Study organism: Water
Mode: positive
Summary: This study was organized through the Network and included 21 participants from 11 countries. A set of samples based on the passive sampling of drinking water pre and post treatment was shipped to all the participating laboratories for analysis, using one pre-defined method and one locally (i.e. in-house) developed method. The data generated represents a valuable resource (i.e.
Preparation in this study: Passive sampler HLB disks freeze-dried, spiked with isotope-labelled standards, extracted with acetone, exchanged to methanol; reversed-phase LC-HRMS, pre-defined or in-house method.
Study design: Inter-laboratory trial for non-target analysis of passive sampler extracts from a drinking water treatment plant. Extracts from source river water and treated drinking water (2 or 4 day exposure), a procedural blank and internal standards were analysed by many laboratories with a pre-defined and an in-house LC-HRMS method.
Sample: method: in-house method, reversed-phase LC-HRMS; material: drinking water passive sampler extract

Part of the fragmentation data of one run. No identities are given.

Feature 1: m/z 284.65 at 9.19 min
56.0483 0.11
60.0426 0.06
74.0585 0.08
86.0588 0.18
86.0627 0.08
88.0366 0.09
88.0419 0.04
102.0533 0.07
114.0501 0.13
114.0531 0.19
132.0629 1.00
133.0699 0.05
160.0582 0.57

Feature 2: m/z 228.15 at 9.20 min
55.0542 0.61
56.0483 0.90
58.0630 0.52
70.0641 0.56
72.9356 0.59
77.0345 0.57
77.0370 0.75
79.0536 0.73
84.9580 0.50
91.0522 0.64
91.0549 0.58
93.0673 1.00
105.0677 0.65
107.0470 0.78
111.0402 0.74
111.0461 0.74
122.0572 0.51
155.0695 0.63

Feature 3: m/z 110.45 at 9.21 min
55.9337 0.87
56.9420 0.30
56.9632 0.05
57.9326 0.11
57.9347 0.12
58.0641 0.65
59.0686 0.08
59.0718 0.19
59.9295 0.06
65.0365 0.05
71.9284 0.06
72.0797 0.05
72.9368 1.00
77.0382 0.07
80.0490 0.06
81.9366 0.31
93.0564 0.12
98.0694 0.05

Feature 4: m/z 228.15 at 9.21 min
55.0532 0.64
58.0641 0.50
70.0641 0.56
77.0370 1.00
77.0395 0.59
79.0511 0.62
79.0536 0.64
91.0508 0.68
91.0575 0.48
93.0686 0.85
93.0727 0.61
105.0677 0.58
107.0455 0.70
110.0571 0.53
111.0446 0.51
149.0641 0.49
155.0694 0.52
224.1266 0.51

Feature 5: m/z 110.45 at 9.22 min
55.0542 0.05
55.9337 0.75
56.9420 0.26
57.9336 0.11
58.0641 0.55
59.0708 0.14
59.0729 0.12
59.9295 0.04
65.0377 0.05
70.9553 0.04
71.9284 0.04
72.0797 0.06
72.9368 1.00
77.0370 0.04
80.0478 0.04
81.9353 0.19
93.0537 0.10
93.0564 0.10

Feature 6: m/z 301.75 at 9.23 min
56.0504 0.11
86.0549 0.12
86.0575 0.15
114.0486 0.12
114.0546 0.19
130.9745 0.13
132.0628 1.00
133.0585 0.14
133.0618 0.20
133.0666 0.39
133.0699 0.29
160.0546 0.27
160.0582 0.56
160.0670 0.14
161.0561 0.15
161.0597 0.22
161.0632 0.29
176.0659 0.12

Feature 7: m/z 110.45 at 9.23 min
53.9381 0.05
55.0532 0.05
55.9338 0.89
56.9410 0.37
57.9326 0.12
57.9347 0.12
58.0641 0.55
59.0719 0.20
59.9295 0.05
65.0377 0.07
70.9554 0.07
70.9577 0.06
72.0809 0.06
72.9356 1.00
80.0478 0.05
81.9366 0.29
93.0565 0.09
97.9679 0.06

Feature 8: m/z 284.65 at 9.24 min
56.0483 0.05
60.0426 0.05
74.0561 0.06
74.0585 0.07
86.0602 0.14
88.0380 0.06
88.0406 0.06
102.0533 0.06
114.0531 0.19
114.0561 0.15
132.0645 1.00
133.0650 0.05
160.0582 0.60

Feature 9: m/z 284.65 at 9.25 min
56.0483 0.05
74.0585 0.07
86.0588 0.11
88.0367 0.06
88.0393 0.06
102.0504 0.04
102.0547 0.05
114.0531 0.18
132.0629 1.00
160.0582 0.53

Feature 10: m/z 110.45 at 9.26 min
55.9337 0.63
56.9420 0.25
57.9347 0.13
58.0641 0.45
59.0718 0.13
70.0653 0.04
70.9577 0.05
71.9284 0.06
72.0785 0.04
72.0809 0.05
72.9368 1.00
80.0478 0.05
81.9366 0.14
93.0564 0.10

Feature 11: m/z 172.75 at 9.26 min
55.0532 0.13
55.9337 0.17
56.0504 0.11
56.9410 0.27
58.0641 0.22
70.9553 0.25
72.9356 0.47
77.0370 0.13
97.9665 0.14
97.9693 0.11
98.0958 0.10
107.0484 0.82
112.9642 0.13
124.0833 0.15
124.0880 0.11
135.0432 1.00
154.1320 0.22
154.1355 0.14

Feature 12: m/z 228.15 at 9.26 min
55.0532 0.52
56.0483 0.53
58.0651 0.61
58.0673 0.46
70.0618 0.46
70.0641 0.51
72.9356 0.61
77.0370 0.62
77.0394 0.50
79.0523 0.58
79.0548 0.57
91.0522 0.90
93.0686 1.00
107.0469 0.61
119.0468 0.53
121.0603 0.56
163.0685 0.48
165.0537 0.51

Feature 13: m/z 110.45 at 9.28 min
55.9338 0.76
56.9420 0.26
57.9336 0.12
58.0641 0.56
59.0719 0.18
59.9284 0.07
70.0630 0.05
70.9554 0.08
70.9577 0.05
71.9272 0.04
71.9296 0.04
72.0797 0.04
72.9368 1.00
77.0370 0.06
80.0491 0.06
81.9366 0.19
93.0551 0.06
93.0578 0.06

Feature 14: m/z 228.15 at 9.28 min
58.0630 0.71
72.9368 0.71
77.0358 0.58
77.0382 0.64
79.0536 0.64
91.0535 1.00
93.0686 0.79
93.0713 0.54
105.0677 0.56
107.0469 0.77
107.0499 0.66
110.0586 0.52
119.0453 0.56
121.0619 0.50
135.0399 0.49
149.0573 0.53
163.0363 0.50
165.0555 0.53

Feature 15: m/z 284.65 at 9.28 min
56.0483 0.06
60.0437 0.05
74.0561 0.06
74.0609 0.06
74.0634 0.04
86.0588 0.12
88.0379 0.08
102.0504 0.05
102.0533 0.05
114.0531 0.20
132.0629 1.00
133.0618 0.04
160.0582 0.53

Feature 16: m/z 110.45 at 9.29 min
55.0532 0.05
55.9338 0.78
56.9420 0.25
57.9336 0.13
58.0641 0.69
59.0719 0.18
59.9295 0.04
70.0630 0.05
70.9554 0.05
71.9296 0.04
72.9368 1.00
77.0370 0.06
80.0478 0.05
81.9366 0.21
93.0564 0.07

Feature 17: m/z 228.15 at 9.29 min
55.0521 0.55
55.0542 0.46
58.0619 0.49
70.9554 0.54
72.9344 0.61
77.0370 0.62
79.0523 0.61
91.0522 0.98
91.0549 0.45
93.0673 1.00
107.0469 0.76
107.0499 0.71
120.0507 0.43
135.0415 0.46
136.0730 0.57
148.0716 0.48
149.0556 0.52
163.0721 0.50

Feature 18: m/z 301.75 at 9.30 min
56.0462 0.20
86.0575 0.18
86.0601 0.18
114.0516 0.19
122.0649 0.23
122.0696 0.52
122.0727 0.35
132.0612 0.82
132.0645 1.00
133.0618 0.27
133.0666 0.24
133.0699 0.31
133.0731 0.20
134.0677 0.17
136.0730 0.21
137.0688 0.17
160.0582 0.49
161.0597 0.67

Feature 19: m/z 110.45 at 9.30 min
55.0542 0.04
55.9338 0.81
56.9410 0.24
57.9337 0.14
58.0641 0.58
59.0719 0.15
60.9851 0.05
65.0366 0.04
70.9566 0.05
71.9284 0.06
72.9368 1.00
80.0491 0.05
81.9366 0.20

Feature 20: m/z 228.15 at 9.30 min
55.0522 0.64
58.0641 0.54
70.0642 0.60
72.9356 0.49
77.0370 0.67
79.0536 0.62
91.0509 0.65
91.0535 0.75
93.0659 0.96
93.0686 0.98
105.0691 0.62
107.0470 1.00
107.0499 0.63
119.0468 0.74
121.0635 0.58
149.0573 0.54
165.0574 0.57
224.1246 0.67

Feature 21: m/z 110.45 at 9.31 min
55.0532 0.06
55.9338 0.93
56.9410 0.29
56.9632 0.06
57.9347 0.13
58.0641 0.64
59.0730 0.14
59.9285 0.05
60.9851 0.05
70.9542 0.05
70.9566 0.06
71.9284 0.06
72.9368 1.00
77.0382 0.08
80.0491 0.04
81.9354 0.26
93.0551 0.05
93.0578 0.05

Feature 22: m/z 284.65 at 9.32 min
56.0483 0.06
60.0426 0.05
74.0585 0.11
86.0588 0.13
88.0380 0.10
102.0533 0.07
102.0561 0.05
114.0531 0.20
114.0576 0.09
132.0645 1.00
133.0650 0.05
160.0582 0.62
161.0597 0.05

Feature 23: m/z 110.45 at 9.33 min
53.9390 0.05
55.0542 0.04
55.9337 1.00
56.9420 0.32
57.9347 0.14
58.0640 0.62
59.0718 0.22
59.9284 0.06
59.9306 0.05
65.0365 0.04
70.0629 0.06
70.9565 0.07
71.9283 0.06
72.9355 0.93
77.0369 0.07
81.9366 0.28
93.0537 0.05
97.9664 0.05

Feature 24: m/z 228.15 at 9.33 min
55.0521 0.43
55.0542 0.60
58.0630 0.40
72.9355 0.50
77.0357 0.57
77.0382 0.54
79.0523 0.52
79.0548 0.40
91.0534 0.56
93.0672 1.00
93.0713 0.55
105.0676 0.50
107.0469 0.70
112.9656 0.41
121.0618 0.52
149.0554 0.48
163.0361 0.42
165.0518 0.41

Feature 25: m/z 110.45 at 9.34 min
55.0521 0.05
55.0542 0.05
55.9337 1.00
56.9409 0.32
57.9325 0.11
57.9347 0.15
58.0640 0.60
59.0718 0.20
59.9295 0.05
70.0641 0.04
70.9553 0.05
70.9577 0.06
71.9283 0.06
72.9367 0.83
77.0369 0.05
81.9366 0.35
93.0564 0.05
97.9692 0.06

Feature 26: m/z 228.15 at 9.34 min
55.0521 0.49
58.0651 0.61
72.9355 0.57
77.0369 0.59
79.0523 0.86
91.0508 0.53
91.0548 0.50
93.0686 1.00
107.0469 1.00
110.0585 0.50
111.0416 0.53
113.9601 0.52
121.0618 0.63
124.0754 0.68
135.0431 0.57
137.9610 0.49
149.0572 0.54
165.0518 0.49

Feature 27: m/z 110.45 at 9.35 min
55.0531 0.05
55.9337 1.00
56.9409 0.36
57.9336 0.14
58.0651 0.68
59.0718 0.22
59.9284 0.06
60.9850 0.05
70.0641 0.05
70.9411 0.04
70.9541 0.04
70.9565 0.06
71.9283 0.08
72.9356 0.94
77.0369 0.05
80.0490 0.05
81.9366 0.29
93.0550 0.05

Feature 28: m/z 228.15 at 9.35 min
55.0521 0.57
55.0542 0.64
58.0640 0.46
58.0662 0.57
70.0641 0.56
72.9356 0.59
77.0369 0.54
79.0523 0.85
83.0459 0.45
91.0521 0.87
93.0672 0.99
105.0676 0.48
107.0469 1.00
120.0521 0.49
121.0618 0.46
121.0649 0.53
149.0537 0.45
149.0572 0.48

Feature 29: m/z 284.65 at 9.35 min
56.0482 0.06
60.0426 0.04
74.0585 0.10
86.0588 0.14
88.0379 0.10
102.0532 0.04
114.0515 0.20
114.0575 0.12
132.0644 1.00
133.0665 0.05
160.0598 0.66
161.0614 0.05

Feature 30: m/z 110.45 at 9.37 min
53.9381 0.04
55.9337 0.65
56.9420 0.19
57.9336 0.11
58.0641 0.50
59.0718 0.18
59.9295 0.08
60.9862 0.04
70.0653 0.04
70.9565 0.05
71.9272 0.04
71.9296 0.05
72.9368 1.00
77.0370 0.04
81.9366 0.22
